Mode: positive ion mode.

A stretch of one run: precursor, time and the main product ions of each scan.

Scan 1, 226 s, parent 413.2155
over 25%: 413.214 | up to 25%: 109.066 133.119 135.118 143.107 145.100 161.094 177.092 181.126 191.143 192.078 201.064 204.038 205.089 210.101 210.119 225.115 251.160 271.150 295.154 309.126 357.245 375.252 379.243 397.224 411.219 411.261 411.282

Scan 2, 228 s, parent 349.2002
over 25%: 349.197 | up to 25%: 81.073 93.073 99.044 123.080 135.080 137.097 143.126 167.070 175.075 179.066 181.091 190.096 199.145 203.150 210.111 219.145 221.117 231.139 233.112 247.141 261.147 267.203 291.154 321.100 331.194 347.152 347.182

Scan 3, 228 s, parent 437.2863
over 25%: 435.240 435.266 437.286 | up to 25%: 109.100 120.088 127.115 133.093 141.095 149.094 175.109 177.055 199.123 211.132 217.123 217.167 224.130 275.146 279.122 279.159 291.165 371.190 372.087 401.226 417.233 419.213 419.252 423.238 435.123

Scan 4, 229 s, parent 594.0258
over 25%: 89.063 133.088 155.098 181.052 184.072 185.081 205.088 221.136 245.072 265.155 379.206 433.263 591.304 592.327 | up to 25%: 80.056 95.050 124.081 165.050 190.119 191.078 207.101 210.090 289.090 293.174 351.207 369.129 416.153 534.512

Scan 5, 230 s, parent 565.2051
over 25%: 137.065 151.075 153.054 167.065 179.067 189.108 191.072 245.080 280.080 323.084 337.107 337.170 509.275 563.223 563.276 563.344 565.201 | up to 25%: 125.096 165.050 196.092 263.146 294.132 351.210 413.181 425.208 465.251 547.358 562.259

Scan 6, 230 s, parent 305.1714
over 25%: 305.169 | up to 25%: 109.065 110.076 127.076 139.105 149.138 161.056 165.057 173.093 177.117 188.068 191.114 205.054 217.160 219.092 219.111 222.171 226.141 243.054 247.086 252.180 264.122 267.137 269.213 285.193 287.188 293.067 303.156

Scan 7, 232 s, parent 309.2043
over 25%: 307.195 309.203 | up to 25%: 107.086 109.066 123.056 123.080 127.111 128.054 137.096 139.076 153.147 155.110 163.110 184.096 189.129 190.130 201.087 205.125 217.052 223.132 224.129 235.106 289.146 289.177 290.170 291.154 291.189 293.212

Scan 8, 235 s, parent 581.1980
over 25%: 355.116 579.351 | up to 25%: 93.063 151.041 153.052 177.088 181.050 207.066 208.086 223.097 227.091 234.118 249.164 280.074 313.112 323.090 385.124 393.208 403.109 489.276 521.312 523.333 561.339 562.300 578.343 579.234 579.406 581.194

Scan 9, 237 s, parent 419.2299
over 25%: 213.114 227.129 231.126 245.139 401.218 | up to 25%: 83.081 97.100 111.082 125.095 157.086 165.052 171.101 175.097 189.113 214.112 228.135 246.138 272.826 303.145 320.815 361.230 373.185 383.202 402.216 403.221 410.265 417.162 417.225

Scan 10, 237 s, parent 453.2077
over 25%: 451.266 453.209 | up to 25%: 95.084 109.064 125.059 147.080 153.074 161.093 171.102 222.123 231.063 251.121 252.129 265.143 269.171 291.157 292.168 309.168 335.190 336.695 350.197 377.188 379.227 393.237 430.173 433.254 434.255 450.250

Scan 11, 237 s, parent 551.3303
over 25%: 549.259 549.307 | up to 25%: 89.061 124.081 133.085 146.096 168.109 175.091 177.102 179.097 199.133 200.110 207.795 221.139 243.148 253.069 325.161 351.147 352.221 393.204 411.157 438.236 457.188 477.235 529.185 531.335 534.303 548.277

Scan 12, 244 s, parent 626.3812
over 25%: 623.033 624.031 | up to 25%: 75.042 109.064 123.079 133.086 177.111 188.105 191.106 207.101 221.135 245.938 274.934 287.950 290.940 393.974 476.998 540.010 541.009 622.037 623.293 623.337 623.374 623.420 624.288 624.328 624.376 624.417

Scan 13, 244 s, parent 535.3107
over 25%: 533.268 533.309 | up to 25%: 119.081 125.097 133.087 149.099 162.107 217.078 225.119 243.128 279.202 298.138 323.848 333.209 335.186 376.106 390.255 393.193 402.225 417.228 419.200 419.248 457.026 475.283 501.289 517.267 517.302 532.286

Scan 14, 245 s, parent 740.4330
over 25%: 184.074 740.440 | up to 25%: 125.092 177.090 179.067 179.097 200.081 275.131 295.091 323.091 335.087 351.181 381.192 386.145 391.215 393.227 419.277 435.257 437.260 476.766 579.995 623.326 628.711 677.320 699.270 737.395 737.452 738.415

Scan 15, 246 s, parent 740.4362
over 25%: 184.074 740.435 | up to 25%: 154.997 185.074 265.151 299.118 306.182 325.200 365.186 368.195 383.199 385.128 385.246 395.239 408.168 448.174 451.277 487.973 537.177 567.311 573.179 599.412 636.369 673.843 721.352 722.420 737.420 738.449

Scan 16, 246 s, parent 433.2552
over 25%: 227.127 245.137 433.256 | up to 25%: 97.102 107.083 120.093 125.096 127.072 171.102 173.101 189.110 207.138 209.120 228.145 239.135 240.130 292.195 293.137 309.136 345.273 378.235 391.175 413.218 415.235 416.247 417.249 431.206 431.245

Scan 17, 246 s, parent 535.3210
over 25%: 533.304 535.324 | up to 25%: 80.056 89.061 123.040 124.081 133.086 137.150 147.084 153.093 162.076 177.085 177.113 184.070 199.124 207.790 216.870 239.135 240.110 265.160 267.157 291.139 335.179 346.173 441.181 477.285 517.314 519.325

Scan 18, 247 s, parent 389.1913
over 25%: 389.195 | up to 25%: 99.070 118.009 125.094 137.084 148.080 159.096 162.103 178.087 180.107 197.115 219.138 234.115 250.124 253.120 263.080 266.126 283.205 289.172 293.174 300.030 333.205 369.138 369.222 386.732 387.173 387.209 387.272

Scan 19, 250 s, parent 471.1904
over 25%: 245.069 471.192 | up to 25%: 99.040 115.056 169.088 171.098 183.037 183.118 184.075 223.128 227.056 227.126 229.160 241.076 251.079 259.078 259.104 268.091 299.146 301.096 319.124 417.264 451.317 453.253 455.221 468.265 469.184 469.234

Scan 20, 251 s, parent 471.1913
over 25%: 471.190 | up to 25%: 97.070 109.062 153.093 167.110 171.034 209.048 213.115 227.058 227.131 245.071 245.143 257.139 263.076 267.153 301.102 311.170 319.104 337.187 399.249 401.263 433.262 435.299 451.267 455.228 468.266 469.251 469.297

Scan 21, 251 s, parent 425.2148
over 25%: 423.234 425.215 | up to 25%: 83.049 95.085 113.061 123.082 137.094 139.111 143.109 156.008 157.103 159.077 165.132 167.106 181.082 184.100 197.116 199.093 205.126 210.117 223.083 227.106 279.162 280.091 285.021 287.021 393.270 423.133

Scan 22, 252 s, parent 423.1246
over 25%: 130.015 139.109 149.095 156.015 165.090 285.020 287.016 421.245 423.119 | up to 25%: 83.045 93.086 95.081 107.045 123.033 123.084 194.166 195.117 197.124 215.124 222.109 225.155 235.132 284.175 330.161 351.228 386.179 390.680 421.183

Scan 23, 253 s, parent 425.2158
over 25%: 423.205 425.214 | up to 25%: 95.051 108.046 127.113 139.115 140.111 149.088 159.073 161.134 191.072 198.042 235.136 247.177 255.123 265.083 267.152 277.154 284.126 285.026 287.016 289.143 391.222 393.273 405.249 409.250 422.257 423.119

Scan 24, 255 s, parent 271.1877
over 25%: 271.187 | up to 25%: 81.068 83.050 83.085 99.081 124.982 136.117 137.089 146.065 147.121 149.138 156.011 157.098 161.105 171.104 172.119 189.083 190.076 191.995 203.140 207.098 218.116 233.069 237.141 253.194 254.119 255.180 257.073

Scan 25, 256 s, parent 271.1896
over 25%: 271.186 | up to 25%: 79.058 81.069 97.102 119.079 123.114 127.110 128.061 151.145 160.055 163.070 168.067 185.131 186.066 186.093 187.058 203.084 211.126 217.069 217.195 232.098 234.193 235.173 235.198 236.206 254.111 263.141 265.097

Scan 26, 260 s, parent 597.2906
over 25%: 594.340 595.347 597.288 | up to 25%: 89.061 111.089 124.068 125.058 127.110 139.029 153.098 155.073 171.110 185.088 209.087 231.130 269.830 303.156 351.217 395.205 418.198 424.176 452.205 461.264 465.260 496.288 537.267 543.342 595.288

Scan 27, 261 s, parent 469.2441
over 25%: 467.233 467.260 469.241 | up to 25%: 107.084 123.077 125.046 125.092 127.078 143.078 151.057 151.105 165.090 187.057 189.114 207.052 219.107 227.126 229.106 233.153 267.194 285.168 331.189 378.118 386.176 433.275 451.311 466.245 467.310

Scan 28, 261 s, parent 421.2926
over 25%: 361.238 419.245 419.277 421.291 | up to 25%: 85.028 125.091 127.083 133.099 183.077 191.134 193.120 217.123 235.095 237.149 266.139 285.067 292.210 305.221 307.162 307.191 330.140 331.145 335.184 349.169 362.237 401.217 403.276 405.228

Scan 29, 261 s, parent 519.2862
over 25%: 517.313 519.292 | up to 25%: 99.047 109.063 125.027 153.090 163.109 171.099 177.092 186.962 187.148 191.108 195.113 201.174 293.168 307.194 309.146 317.171 323.238 333.161 369.229 435.285 455.330 459.276 461.280 499.312 500.317 516.303

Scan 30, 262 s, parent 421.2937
over 25%: 419.239 419.278 421.290 | up to 25%: 135.078 145.100 157.100 184.114 187.148 193.127 203.079 209.154 216.126 267.151 269.190 273.132 299.145 325.204 361.236 363.213 367.243 377.187 391.711 401.244 403.248 407.202 407.251 417.224 419.188

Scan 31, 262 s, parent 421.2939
over 25%: 419.241 419.275 421.289 | up to 25%: 109.064 111.081 167.070 168.133 177.104 203.064 226.122 227.131 237.145 272.196 275.099 278.180 281.118 325.195 369.664 381.040 384.747 385.233 391.016 391.211 401.233 403.269 406.265 417.169 419.324

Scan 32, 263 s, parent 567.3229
over 25%: 564.358 565.368 567.316 | up to 25%: 99.080 167.066 173.092 197.077 215.083 227.129 237.118 255.174 267.152 300.143 302.138 311.115 341.183 376.163 381.185 396.216 404.239 433.203 447.278 457.692 511.335 546.321 547.281 564.248 564.278

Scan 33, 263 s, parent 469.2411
over 25%: 466.251 467.224 467.265 469.245 | up to 25%: 97.064 181.126 183.100 189.120 195.131 226.096 227.136 228.111 250.154 261.116 265.145 265.178 267.114 267.160 305.165 307.129 320.702 351.210 357.179 367.210 433.269 437.254 451.235 452.283

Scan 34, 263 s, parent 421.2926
over 25%: 419.240 419.276 421.290 | up to 25%: 83.050 95.085 111.088 121.069 123.040 152.062 220.130 239.199 267.139 273.141 289.060 297.151 318.172 329.087 343.146 351.134 361.229 363.246 401.232 403.247 403.288 404.282 407.252 411.241 419.168

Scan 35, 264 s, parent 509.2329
over 25%: 507.256 507.290 509.234 | up to 25%: 123.045 125.002 137.062 155.105 157.093 173.137 183.098 193.087 209.120 211.124 217.117 221.096 251.161 347.200 365.193 433.252 435.278 474.302 477.314 488.267 491.177 493.330 506.311 506.613 506.800

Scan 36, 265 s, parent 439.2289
over 25%: 439.232 | up to 25%: 125.096 193.124 195.181 229.147 233.150 245.140 253.124 255.084 257.064 267.118 279.234 285.020 285.172 291.174 303.189 310.681 312.125 313.130 333.130 340.275 381.044 407.275 416.053 421.290 436.269 437.197 437.263

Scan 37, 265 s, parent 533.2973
over 25%: 125.096 227.124 249.115 289.150 318.182 333.166 342.194 373.176 374.205 515.278 531.282 531.311 531.354 | up to 25%: 123.090 139.077 151.075 189.111 199.064 207.099 211.141 261.145 291.149 308.151 385.105 389.185 415.244 420.247 451.171

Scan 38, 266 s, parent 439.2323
over 25%: 439.230 | up to 25%: 75.976 91.056 121.100 123.079 149.104 153.094 155.109 157.103 165.087 185.116 188.019 231.144 233.149 264.157 279.161 319.201 369.239 396.731 401.247 406.026 419.288 423.110 423.285 436.279 437.194 437.256 437.272

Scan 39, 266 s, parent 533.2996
over 25%: 531.294 533.306 | up to 25%: 125.095 136.118 177.110 195.097 207.097 213.103 221.127 227.136 233.038 309.169 319.187 326.173 333.174 335.184 373.176 373.220 401.226 415.243 417.214 418.241 419.235 447.247 459.318 497.265 498.269 516.290

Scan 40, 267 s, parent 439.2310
over 25%: 439.230 | up to 25%: 97.087 139.112 183.100 189.134 213.116 237.149 242.059 245.101 251.126 267.121 282.159 294.112 313.129 319.186 320.101 349.191 354.222 365.193 365.706 401.271 405.271 418.261 423.128 423.226 436.271 437.227 437.280

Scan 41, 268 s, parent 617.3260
over 25%: 204.976 212.915 245.137 247.934 287.945 291.941 331.952 351.963 391.982 393.954 413.975 415.971 455.986 475.996 477.993 540.005 614.298 614.356 615.324 | up to 25%: 165.938 207.098 248.972 267.948 269.949 285.951 289.936 349.964 561.339

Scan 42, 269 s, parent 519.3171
over 25%: 517.308 519.324 | up to 25%: 83.083 95.048 123.041 125.090 135.079 143.107 151.106 165.119 167.103 213.111 227.121 231.117 250.139 281.156 311.171 331.205 356.192 359.207 432.239 482.377 483.296 499.299 501.293 502.331 503.298 516.303

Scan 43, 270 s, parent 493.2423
over 25%: 491.302 493.245 | up to 25%: 125.093 143.108 167.105 181.122 184.068 193.121 195.101 207.142 225.131 245.111 249.109 251.189 283.153 295.192 303.155 307.193 373.205 419.222 433.256 457.233 459.300 475.299 477.311 490.255 490.321 491.264

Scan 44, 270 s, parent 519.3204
over 25%: 517.312 | up to 25%: 107.084 129.091 135.079 141.089 143.107 157.103 183.109 189.119 191.146 195.109 233.081 245.069 245.122 245.140 273.165 319.174 333.175 341.197 359.205 359.238 363.134 365.182 373.217 387.233 461.271 483.305 484.331

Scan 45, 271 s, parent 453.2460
over 25%: 451.206 451.270 453.246 | up to 25%: 93.076 101.062 109.095 137.104 141.108 179.104 183.106 193.086 194.151 195.130 209.128 213.163 215.136 223.158 227.128 259.185 263.174 265.140 274.116 300.162 342.171 351.176 351.216 411.212 451.381

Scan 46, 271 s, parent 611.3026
over 25%: 609.329 611.309 | up to 25%: 107.074 145.106 158.095 165.086 168.078 175.109 177.094 181.123 229.148 339.189 351.130 357.820 369.212 393.211 409.214 423.193 437.223 439.233 518.275 535.314 592.374 600.848 608.230 608.313 608.353 608.409

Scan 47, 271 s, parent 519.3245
over 25%: 517.273 517.309 519.327 | up to 25%: 132.089 133.085 143.108 151.078 159.121 161.093 179.071 180.091 207.112 211.100 245.145 246.140 261.148 279.157 298.193 358.680 359.214 361.230 373.217 377.204 387.239 463.317 501.307 516.303 517.235

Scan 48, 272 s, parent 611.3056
over 25%: 609.318 611.306 | up to 25%: 95.089 133.090 139.073 161.098 167.101 183.115 193.107 209.152 211.099 224.134 275.151 308.149 353.196 367.212 393.191 406.178 423.195 425.250 451.248 490.204 495.226 539.267 571.239 593.351 608.329 608.430

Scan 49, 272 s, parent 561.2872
over 25%: 89.061 125.095 131.085 138.100 139.069 143.108 167.114 175.113 183.092 189.107 221.074 227.124 245.136 258.151 363.182 369.192 373.184 387.207 401.212 402.226 403.204 447.265 462.746 525.269 543.280 545.317 559.287 559.326

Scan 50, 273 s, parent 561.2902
over 25%: 111.081 131.088 139.075 151.080 189.102 193.115 205.081 213.116 221.164 227.132 231.136 326.210 369.182 371.147 373.183 380.246 383.207 385.256 387.204 445.255 447.273 448.274 526.276 543.291 543.333 543.369 559.332 559.381

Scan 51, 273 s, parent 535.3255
over 25%: 533.308 535.325 | up to 25%: 143.107 145.098 177.055 177.121 184.071 219.107 249.149 291.154 293.135 305.179 333.204 335.191 391.209 393.241 394.227 417.229 419.246 420.260 433.216 433.256 477.295 501.322 518.313 519.325 532.291 533.371
